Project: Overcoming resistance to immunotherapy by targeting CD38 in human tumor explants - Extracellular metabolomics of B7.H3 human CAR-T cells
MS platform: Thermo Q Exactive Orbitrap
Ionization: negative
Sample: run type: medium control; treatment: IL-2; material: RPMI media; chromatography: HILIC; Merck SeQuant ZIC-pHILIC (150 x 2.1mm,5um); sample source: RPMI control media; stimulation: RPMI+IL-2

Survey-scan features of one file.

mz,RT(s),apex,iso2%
157.052,170,4.2e5,-
119.025,170,3.6e5,-
159.067,170,3.5e5,-
108.020,170,3.4e5,-
147.067,170,3.1e5,-
186.078,170,3.0e5,-
187.062,170,3.0e5,-
164.046,170,2.9e5,-
146.036,170,2.8e5,-
189.078,170,2.8e5,-
160.051,170,2.7e5,-
150.067,170,2.6e5,-
173.046,170,2.6e5,-
191.057,170,2.6e5,-
120.020,170,2.5e5,-
177.078,170,2.5e5,-
214.073,170,2.5e5,-
226.017,171,2.1e6,-
139.007,172,2.0e6,-
158.082,172,1.8e6,-
242.012,172,1.2e6,7
105.019,172,7.4e5,-
198.954,172,5.4e5,-
241.119,172,2.8e5,-
121.029,173,1.8e6,-
115.040,173,3.1e5,-
106.041,176,2.2e6,-
101.060,176,2.2e6,-
132.056,176,1.0e6,-
109.029,176,7.1e5,-
171.067,176,4.6e5,-
130.041,176,3.8e5,-
120.056,176,3.5e5,-
162.067,176,2.9e5,-
121.040,177,2.3e6,-
209.045,177,6.0e5,-
156.066,177,4.0e5,-
194.049,177,3.1e5,-
225.040,177,3.1e5,-
126.002,177,2.5e5,-
247.045,177,2.5e5,-
203.083,178,2.5e5,-
178.044,179,3.1e5,-
91.055,179,2.9e5,-
188.092,180,3.7e5,-
172.025,180,3.5e5,-
190.054,180,2.4e5,-
125.035,181,2.4e6,-
241.082,181,1.2e6,-
144.045,181,6.5e5,-
258.007,181,4.6e5,-
123.056,181,3.7e5,-
142.051,181,3.2e5,-
203.001,181,3.0e5,-
249.087,181,3.0e5,-
209.056,181,2.7e5,-
209.009,181,2.5e5,-
423.122,183,8.0e5,-
200.032,183,6.5e5,-
151.051,183,3.7e5,-
82.041,183,2.4e5,-
172.040,183,2.4e5,-
595.138,184,4.1e5,-
178.059,184,3.2e5,-
247.028,184,3.0e5,-
188.035,185,9.5e5,-
180.054,185,2.4e5,-
117.055,186,1.3e6,-
165.078,186,7.3e5,-
195.040,186,4.8e5,-
162.056,186,4.2e5,-
526.185,186,3.9e5,-
293.106,186,3.4e5,-
211.057,186,2.6e5,-
178.027,186,2.4e5,-
186.040,187,3.6e5,-
162.902,187,2.4e5,-
245.092,188,4.0e5,-
357.060,188,3.9e5,-
777.182,188,3.0e5,-
353.019,190,8.0e5,-
682.209,190,7.0e5,-
95.025,190,5.0e5,-
452.973,190,3.5e5,-
365.080,190,3.4e5,-
354.028,190,3.4e5,-
353.084,190,3.3e5,-
745.062,190,2.7e5,-
320.125,190,2.7e5,-
79.955,190,2.5e5,-
111.008,191,2.2e6,-
328.151,191,1.4e6,-
177.018,191,4.2e5,-
165.019,191,4.0e5,-
707.106,191,3.1e5,-
527.013,191,3.0e5,-
352.040,191,2.7e5,-
132.056,192,7.0e5,-
88.264,192,6.1e5,-
123.902,192,5.4e5,-
121.052,192,5.1e5,-
161.045,192,3.5e5,-
79.957,192,3.4e5,-
159.067,192,2.8e5,-
125.899,192,2.4e5,-
391.004,193,6.9e5,-
415.023,193,6.6e5,-
369.043,193,4.9e5,-
205.035,193,2.9e5,-
130.931,193,2.4e5,-
705.160,194,1.4e6,-
648.999,194,3.9e5,-
154.014,194,3.7e5,-
285.025,194,3.4e5,-
354.069,194,2.8e5,-
189.067,195,1.0e6,-
176.038,195,5.0e5,-
226.017,195,4.0e5,-
83.014,196,1.7e6,-
232.924,199,7.7e5,-
199.024,199,5.0e5,-
379.142,200,6.1e5,-
242.012,200,6.0e5,-
565.121,200,3.7e5,-
300.108,200,2.5e5,-
223.024,201,7.1e5,-
166.998,203,2.5e6,-
257.030,203,9.5e5,-
152.986,203,2.4e5,-
238.072,205,5.3e5,-
203.002,205,3.6e5,-
89.024,206,6.9e5,-
117.019,206,6.5e5,-
217.035,206,5.8e5,-
144.066,206,5.5e5,-
247.543,206,2.6e5,-
135.030,207,8.4e5,-
161.009,207,3.7e5,-
106.041,209,1.8e6,-
100.985,209,1.3e6,-
132.056,209,9.6e5,-
145.052,209,8.8e5,-
121.052,209,7.3e5,-
163.062,209,6.4e5,-
124.991,209,6.2e5,-
148.051,209,5.8e5,-
171.067,209,3.7e5,-
133.052,209,3.6e5,-
157.051,209,3.5e5,-
168.030,209,3.4e5,-
108.020,209,2.6e5,-
150.067,209,2.4e5,-
133.041,210,5.8e5,-
115.040,210,3.3e5,-
298.913,210,2.8e5,-
218.996,210,2.6e5,-
139.076,213,2.7e5,-
87.045,216,1.5e6,-
255.088,217,2.3e6,-
227.067,217,8.7e5,-
228.051,217,7.5e5,-
203.019,217,4.2e5,-
193.061,217,2.9e5,-
132.056,219,8.0e5,-
145.051,219,5.0e5,-
171.067,219,4.2e5,-
121.052,219,4.0e5,-
165.055,219,3.2e5,-
118.041,219,3.1e5,-
137.035,220,8.7e5,-
243.050,220,3.4e5,-
313.056,220,2.5e5,-
357.101,221,2.2e6,-
299.040,221,3.1e5,-
212.002,221,2.9e5,-
178.047,222,2.0e6,-
138.056,222,1.0e6,-
126.019,222,3.2e5,-
132.056,223,7.7e5,-
148.051,223,5.4e5,-
121.052,223,5.1e5,-
163.062,223,4.8e5,-
133.052,223,4.7e5,-
247.045,223,4.4e5,-
221.030,223,4.0e5,-
157.052,223,3.7e5,-
118.041,223,3.7e5,-
122.061,223,3.5e5,-
175.062,223,3.3e5,-
202.073,223,2.5e5,-
159.067,223,2.5e5,-
190.048,224,2.8e5,-
194.045,226,1.1e6,-
345.126,226,7.6e5,-
350.017,226,4.2e5,-
398.090,226,2.5e5,-
204.033,227,2.1e6,-
145.014,227,1.7e6,-
166.051,227,9.5e5,-
359.042,227,3.8e5,-
103.003,227,2.7e5,-
358.104,228,3.8e5,-
73.029,229,8.7e5,-
115.003,229,7.5e5,-
126.056,229,5.5e5,-
203.002,229,3.9e5,-
83.014,229,2.5e5,-
99.009,230,2.3e6,-
248.997,230,5.2e5,17
122.036,233,2.6e6,-
148.051,233,2.4e6,-
166.054,233,2.3e6,-
163.062,233,2.2e6,-
133.052,233,2.1e6,-
134.036,233,2.1e6,-
118.041,233,2.0e6,-
171.067,233,1.9e6,-
154.947,233,1.6e6,-
157.052,233,1.6e6,-
175.062,233,1.5e6,-
136.051,233,1.5e6,-
177.022,233,1.4e6,-
109.040,233,1.4e6,-
119.025,233,1.3e6,-
147.067,233,1.2e6,-
306.079,233,1.2e6,-
159.067,233,1.2e6,-
130.041,233,1.2e6,-
125.035,233,1.1e6,-
149.047,233,1.1e6,-
189.078,233,1.1e6,-
120.056,233,1.1e6,-
121.040,233,1.1e6,-
150.067,233,9.7e5,-
162.067,233,9.5e5,-
218.067,233,9.5e5,-
172.063,233,9.5e5,-
202.073,233,9.4e5,-
187.062,233,9.4e5,-
186.078,233,9.1e5,-
173.047,233,9.0e5,-
182.046,233,9.0e5,-
160.051,233,8.9e5,-
177.078,233,8.3e5,-
180.030,233,8.2e5,-
135.056,233,8.2e5,-
214.073,233,7.6e5,-
164.046,233,7.5e5,-
198.078,233,7.2e5,-
194.049,233,7.0e5,-
150.031,233,6.9e5,-
166.062,233,6.9e5,-
146.036,233,6.8e5,-
184.062,233,6.3e5,-
124.051,233,6.2e5,-
133.041,233,6.2e5,-
123.020,233,6.2e5,-
120.020,233,6.0e5,-
105.046,233,6.0e5,-
225.088,233,5.9e5,-
158.047,233,5.8e5,-
201.078,233,5.7e5,-
152.046,233,5.6e5,-
136.040,233,5.5e5,-
151.051,233,5.0e5,-
173.083,233,4.9e5,-
203.057,233,4.8e5,-
147.031,233,4.8e5,-
149.035,233,4.7e5,-
165.041,233,4.7e5,-
174.077,233,4.6e5,-
116.025,233,4.6e5,-
159.031,233,4.6e5,-
200.057,233,4.5e5,-
177.041,233,4.5e5,-
162.031,233,4.4e5,-
213.089,233,4.2e5,-
110.036,233,4.2e5,-
194.940,233,4.2e5,-
164.035,233,4.0e5,-
203.093,233,3.8e5,-
135.020,233,3.8e5,-
158.036,233,3.8e5,-
153.030,233,3.7e5,-
196.062,233,3.7e5,-
136.015,233,3.7e5,-
212.056,233,3.6e5,-
204.051,233,3.6e5,-
139.051,233,3.6e5,-
226.073,233,3.6e5,-
207.088,233,3.3e5,-
189.041,233,3.2e5,-
173.957,233,3.1e5,-
143.035,233,3.0e5,-
211.073,233,3.0e5,-
205.036,233,2.9e5,-
167.046,233,2.9e5,-
113.035,233,2.8e5,-
195.052,233,2.8e5,-
219.052,233,2.7e5,-
215.056,233,2.6e5,-
155.035,233,2.6e5,-
257.078,233,2.5e5,-
152.035,233,2.5e5,-
108.045,233,2.4e5,-
127.051,233,2.4e5,-
95.025,235,3.3e5,-
91.030,235,2.8e5,-
92.025,235,2.7e5,-
185.009,236,6.5e5,-
117.019,236,4.9e5,-
154.014,236,4.8e5,-
297.084,237,2.9e5,-
248.056,238,2.7e5,-
355.074,240,4.8e5,-
196.025,240,4.2e5,-
291.097,241,3.0e5,-
127.003,242,1.4e6,-
157.077,242,7.5e5,-
333.091,243,1.6e6,-
290.105,243,1.0e6,-
222.077,243,5.6e5,-
188.035,243,2.5e5,-
276.931,243,2.4e5,-
188.092,244,3.5e5,-
186.040,245,6.0e5,-
400.112,245,4.0e5,-
349.003,245,2.5e5,-
116.050,245,2.4e5,-
153.067,247,1.5e6,-
115.040,247,6.8e5,-
135.031,247,3.5e5,-
245.030,248,2.6e6,4
249.062,248,2.2e6,-
479.196,248,6.6e5,-
181.995,248,6.3e5,-
230.066,248,2.7e5,-
255.062,249,7.1e5,-
132.056,250,6.9e5,-
121.052,250,5.7e5,-
148.051,250,4.6e5,-
564.112,250,2.9e5,-
468.103,250,2.8e5,-
137.072,251,9.6e5,-
123.056,252,1.8e6,-
607.171,252,6.2e5,-
438.133,252,6.2e5,-
111.008,253,2.6e6,-
469.100,253,1.1e6,-
685.203,253,6.5e5,13
161.045,253,6.1e5,-
158.045,253,4.8e5,-
451.089,253,3.2e5,-
439.089,253,3.1e5,-
158.082,253,2.3e5,-
242.012,257,1.5e6,-
257.030,257,6.2e5,-
153.990,257,3.8e5,-
594.121,257,2.4e5,-
291.088,258,2.5e5,-
389.091,259,1.0e6,-
154.998,259,5.6e5,-
75.009,260,2.1e6,-
232.924,260,1.4e6,-
103.003,260,1.0e6,-
463.117,260,9.0e5,-
118.038,260,4.4e5,-
370.868,260,4.3e5,-
151.007,260,3.9e5,-
131.071,260,3.9e5,-
218.563,260,3.8e5,-
306.985,260,2.8e5,-
285.024,262,1.0e6,-
141.067,262,5.2e5,-
160.061,262,3.1e5,-
178.880,262,2.6e5,-
389.026,263,4.2e5,-
345.065,263,4.0e5,-
198.040,263,2.7e5,-
241.035,264,5.4e5,-
132.012,264,3.9e5,-
240.085,264,3.6e5,-
360.156,264,3.2e5,-
257.980,264,2.6e5,-
215.056,264,2.5e5,-
435.133,264,2.4e5,-
145.052,265,6.8e5,-
132.056,265,6.4e5,-
121.052,265,6.1e5,-
188.062,265,5.7e5,-
163.062,265,4.6e5,-
118.041,265,2.9e5,-
157.052,265,2.8e5,-
465.180,265,2.6e5,-
170.045,266,9.5e5,-
395.065,266,3.6e5,-
640.219,266,3.2e5,-
96.009,266,2.4e5,-
224.056,266,2.4e5,-
277.017,267,1.1e6,-
